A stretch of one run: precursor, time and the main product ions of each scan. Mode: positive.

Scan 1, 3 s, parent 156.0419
72.938  28
74.097  15
90.948  16
108.958  5
113.964  40
115.964  4
130.063  9
131.974  29
132.976  2
156.042  100

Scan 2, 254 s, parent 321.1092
70.066  7
81.070  7
83.086  8
84.081  8
95.086  11
105.070  9
109.065  8
109.102  10
121.102  10
321.109  100

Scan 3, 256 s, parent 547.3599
70.066  7
72.082  4
84.081  4
86.097  15
116.070  5
140.068  5
159.940  5
180.102  6
236.955  4
547.362  100

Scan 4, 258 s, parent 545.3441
70.066  10
70.922  6
86.097  15
117.941  6
140.068  18
175.995  7
461.291  13
471.865  7
513.998  8
545.346  100

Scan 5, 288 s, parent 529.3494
67.882  5
345.242  6
361.234  13
445.291  8
529.355  100

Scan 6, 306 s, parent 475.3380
69.071  6
95.086  8
107.086  7
121.101  7
123.044  14
133.101  7
147.117  6
159.116  6
251.092  6
475.339  100

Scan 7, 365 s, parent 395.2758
107.086  8
109.101  9
121.102  7
135.117  8
161.132  7
175.149  8
187.149  8
201.164  9
291.049  8
395.280  100

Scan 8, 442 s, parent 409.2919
95.086  9
109.101  9
123.117  10
133.101  8
135.116  8
169.025  12
213.166  7
374.414  7
391.334  7
409.292  100

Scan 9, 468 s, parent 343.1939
56.966  11
184.073  5
187.904  4
221.216  4
343.194  100

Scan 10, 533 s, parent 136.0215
55.935  4
61.058  3
71.105  3
91.055  4
94.901  4
95.061  4
107.086  5
109.076  9
136.022  100

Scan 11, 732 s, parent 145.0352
84.960  17
97.008  9
102.971  5
121.966  13
122.019  100
145.035  6

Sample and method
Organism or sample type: Rattus norvegicus
Instrument: Q Exactive
Run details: latitude and longitude as deposited: 42.06 N, 87.67 W; method: C18 reverse phase, positive mode, Q Exactive; extract: methanol-water methanol-water (1:1); strain: Sprague Dawley; time: time point 1; treatment: control diet; material: feces
Study: ONR Primary - Stool and Plasma
Keywords: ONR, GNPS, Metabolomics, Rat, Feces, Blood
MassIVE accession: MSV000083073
